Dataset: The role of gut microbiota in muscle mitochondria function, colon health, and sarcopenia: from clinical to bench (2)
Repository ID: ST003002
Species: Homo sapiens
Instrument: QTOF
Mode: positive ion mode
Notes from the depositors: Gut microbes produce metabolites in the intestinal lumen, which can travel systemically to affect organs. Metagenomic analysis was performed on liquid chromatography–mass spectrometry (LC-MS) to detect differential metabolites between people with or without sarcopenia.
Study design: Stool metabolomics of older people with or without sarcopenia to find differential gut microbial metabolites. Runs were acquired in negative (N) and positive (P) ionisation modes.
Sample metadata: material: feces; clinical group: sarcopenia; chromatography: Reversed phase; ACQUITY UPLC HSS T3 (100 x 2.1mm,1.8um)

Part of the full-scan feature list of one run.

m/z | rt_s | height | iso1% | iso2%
407.193 | 256 | 6.4e2 | - | -
299.011 | 256 | 5.7e2 | - | -
182.049 | 256 | 5.0e2 | - | -
484.300 | 256 | 2.5e2 | - | -
334.165 | 257 | 1.6e3 | 21 | -
1000.586 | 257 | 1.1e3 | 46 | -
635.305 | 257 | 8.6e2 | 38 | -
198.113 | 257 | 6.1e2 | - | -
281.117 | 257 | 5.7e2 | - | -
223.025 | 257 | 5.7e2 | - | -
355.092 | 257 | 5.6e2 | - | -
514.267 | 257 | 5.1e2 | - | -
509.312 | 257 | 1.5e3 | 50 | -
339.120 | 257 | 8.4e2 | - | -
334.126 | 257 | 7.2e2 | - | -
1005.539 | 257 | 4.5e2 | - | -
351.191 | 258 | 5.1e2 | - | -
685.350 | 258 | 1.1e3 | 62 | -
591.315 | 258 | 3.1e2 | - | -
491.792 | 259 | 1.4e3 | 37 | -
489.314 | 259 | 1.4e3 | 42 | -
960.591 | 259 | 7.6e2 | - | -
272.196 | 260 | 3.5e2 | - | -
358.233 | 260 | 3.3e2 | - | -
531.324 | 260 | 1.2e3 | 61 | -
277.107 | 260 | 1.1e3 | - | -
533.802 | 260 | 1.1e3 | 53 | -
317.100 | 260 | 8.5e2 | - | -
1044.611 | 260 | 6.7e2 | - | -
205.049 | 260 | 5.7e2 | - | -
592.371 | 260 | 4.1e2 | - | -
707.364 | 261 | 1.0e3 | 72 | -
55.054 | 262 | 5.7e2 | - | -
101.096 | 262 | 4.9e2 | - | -
57.071 | 262 | 4.8e2 | - | -
245.123 | 262 | 3.8e2 | - | -
145.018 | 262 | 3.3e2 | - | -
511.327 | 262 | 1.0e3 | 53 | -
513.805 | 262 | 8.4e2 | 49 | -
283.083 | 262 | 3.2e2 | - | -
729.376 | 263 | 1.1e3 | 79 | -
555.814 | 263 | 6.1e2 | - | -
337.175 | 263 | 1.6e3 | - | -
182.082 | 263 | 8.5e2 | - | -
243.206 | 263 | 8.1e2 | - | -
264.075 | 263 | 5.7e2 | - | -
83.086 | 263 | 5.1e2 | - | -
1004.616 | 263 | 4.7e2 | - | -
164.070 | 263 | 4.7e2 | - | -
201.087 | 263 | 4.5e2 | - | -
343.104 | 263 | 4.0e2 | - | -
553.338 | 264 | 7.4e2 | 59 | -
265.188 | 264 | 3.6e2 | - | -
751.388 | 265 | 1.1e3 | 78 | -
498.309 | 265 | 3.4e2 | - | -
533.340 | 266 | 1.1e3 | 51 | -
535.819 | 266 | 8.3e2 | 48 | -
499.962 | 266 | 5.4e2 | 81 | -
227.059 | 266 | 5.0e2 | - | -
302.987 | 266 | 4.3e2 | - | -
455.158 | 266 | 4.3e2 | - | -
211.133 | 266 | 3.5e2 | - | -
470.262 | 266 | 3.4e2 | - | -
577.828 | 266 | 5.6e2 | - | -
516.290 | 267 | 5.0e2 | 64 | -
773.402 | 268 | 1.1e3 | 82 | -
514.638 | 268 | 1.1e3 | 62 | -
512.986 | 268 | 7.8e2 | 68 | -
557.830 | 268 | 7.2e2 | - | -
555.353 | 269 | 9.3e2 | 50 | -
529.313 | 269 | 1.3e3 | 67 | -
792.937 | 270 | 1.5e3 | 88 | -
236.147 | 270 | 1.5e3 | - | -
256.964 | 270 | 1.3e3 | - | -
220.127 | 270 | 1.1e3 | - | -
275.109 | 270 | 9.3e2 | - | -
527.661 | 270 | 8.9e2 | 78 | -
795.415 | 270 | 8.1e2 | 70 | -
530.965 | 270 | 6.0e2 | 93 | -
163.093 | 270 | 5.4e2 | - | -
304.121 | 270 | 3.5e2 | - | -
472.292 | 270 | 3.4e2 | - | -
176.103 | 270 | 8.5e2 | - | -
102.969 | 270 | 3.8e2 | - | -
282.138 | 270 | 3.8e2 | - | -
104.993 | 271 | 3.7e2 | - | -
814.951 | 271 | 1.4e3 | 76 | -
577.367 | 271 | 8.0e2 | 63 | -
545.640 | 271 | 7.1e2 | 84 | -
817.428 | 271 | 6.6e2 | 94 | -
579.844 | 271 | 6.6e2 | 56 | -
195.139 | 271 | 3.9e2 | - | -
543.988 | 271 | 1.5e3 | 92 | -
542.337 | 271 | 1.2e3 | 84 | -
333.181 | 271 | 6.4e2 | - | -
193.973 | 271 | 2.8e2 | - | -
180.978 | 272 | 1.1e3 | - | -
373.173 | 272 | 4.8e2 | - | -
295.151 | 272 | 3.7e2 | - | -
262.981 | 272 | 3.6e2 | - | -
836.964 | 272 | 1.2e3 | 76 | -
586.363 | 272 | 6.8e2 | 95 | -
367.209 | 272 | 3.7e2 | - | -
558.663 | 273 | 1.6e3 | 91 | -
557.012 | 273 | 1.2e3 | 103 | -
560.316 | 273 | 1.0e3 | 59 | -
839.440 | 273 | 5.2e2 | 84 | -
831.454 | 273 | 1.5e3 | 80 | -
601.857 | 273 | 6.8e2 | - | -
755.446 | 273 | 3.3e2 | 114 | -
599.380 | 274 | 1.0e3 | - | -
311.176 | 274 | 4.5e2 | - | -
571.687 | 274 | 1.2e3 | 63 | -
573.339 | 274 | 1.2e3 | 98 | -
858.976 | 274 | 8.8e2 | 69 | -
479.308 | 274 | 6.6e2 | - | -
235.132 | 274 | 4.1e2 | - | -
294.137 | 274 | 2.9e2 | - | -
574.991 | 275 | 7.1e2 | 105 | -
604.341 | 275 | 5.5e2 | - | -
305.185 | 275 | 5.1e2 | - | -
861.454 | 275 | 4.2e2 | 101 | -
457.326 | 275 | 3.5e2 | - | -
211.133 | 275 | 3.5e2 | - | -
853.467 | 275 | 1.4e3 | 73 | -
257.009 | 275 | 9.8e2 | - | -
639.301 | 275 | 7.1e2 | - | -
309.205 | 275 | 5.1e2 | - | -
163.007 | 275 | 4.4e2 | - | -
621.393 | 276 | 5.5e2 | - | -
623.870 | 276 | 5.4e2 | - | -
257.061 | 276 | 3.5e2 | - | -
175.006 | 276 | 1.4e3 | - | -
333.041 | 276 | 1.4e3 | - | -
235.027 | 276 | 1.4e3 | - | -
607.311 | 276 | 1.1e3 | 44 | -
589.666 | 276 | 7.8e2 | 88 | -
166.087 | 276 | 6.2e2 | - | -
409.026 | 276 | 6.0e2 | - | -
233.048 | 276 | 5.3e2 | - | -
883.466 | 276 | 3.9e2 | - | -
298.211 | 276 | 3.8e2 | - | -
237.185 | 276 | 3.7e2 | - | -
224.092 | 276 | 3.6e2 | - | -
130.159 | 276 | 3.5e2 | - | -
224.186 | 276 | 3.4e2 | - | -
251.125 | 276 | 3.2e2 | - | -
659.303 | 277 | 1.6e3 | 34 | -
325.152 | 277 | 1.1e3 | - | -
875.480 | 277 | 1.1e3 | 87 | -
357.116 | 277 | 1.0e3 | - | -
637.321 | 277 | 9.5e2 | - | -
588.015 | 277 | 8.9e2 | 109 | -
661.317 | 277 | 7.5e2 | - | -
194.081 | 277 | 6.2e2 | - | -
880.989 | 277 | 5.4e2 | 85 | -
301.155 | 277 | 5.2e2 | - | -
337.133 | 277 | 4.8e2 | - | -
253.143 | 277 | 4.2e2 | - | -
381.158 | 277 | 4.1e2 | - | -
245.115 | 277 | 4.0e2 | - | -
200.056 | 277 | 3.2e2 | - | -
133.086 | 277 | 3.1e2 | - | -
180.102 | 277 | 1.2e3 | - | -
151.096 | 277 | 7.9e2 | - | -
468.306 | 277 | 7.0e2 | - | -
609.325 | 277 | 4.6e2 | - | -
95.086 | 277 | 3.2e2 | - | -
897.493 | 278 | 6.5e2 | 100 | -
420.227 | 278 | 5.3e2 | - | -
623.343 | 278 | 3.3e2 | - | -
799.809 | 278 | 3.3e2 | - | -
602.690 | 278 | 1.0e3 | 81 | -
643.405 | 278 | 6.0e2 | - | -
645.884 | 278 | 4.6e2 | - | -
903.002 | 278 | 4.6e2 | 79 | -
181.123 | 278 | 3.9e2 | - | -
221.115 | 278 | 3.1e2 | - | -
227.127 | 278 | 2.6e2 | - | -
601.038 | 279 | 7.9e2 | 91 | -
604.676 | 279 | 5.3e2 | - | -
646.717 | 279 | 5.2e2 | - | -
619.015 | 279 | 4.0e2 | 88 | -
961.555 | 279 | 3.4e2 | - | -
814.149 | 279 | 2.7e2 | - | -
617.365 | 279 | 8.6e2 | 86 | -
173.961 | 279 | 4.3e2 | - | -
917.028 | 280 | 1.3e3 | 89 | -
335.160 | 280 | 8.8e2 | - | -
615.713 | 280 | 7.5e2 | 86 | -
925.015 | 280 | 4.1e2 | - | -
919.506 | 280 | 4.0e2 | 81 | -
349.198 | 280 | 3.2e2 | - | -
104.993 | 280 | 2.9e2 | - | -
303.134 | 280 | 1.3e3 | - | -
357.141 | 280 | 7.8e2 | - | -
589.300 | 280 | 7.6e2 | 43 | -
632.041 | 280 | 5.3e2 | 81 | -
665.419 | 280 | 5.0e2 | - | -
87.044 | 280 | 3.1e2 | - | -
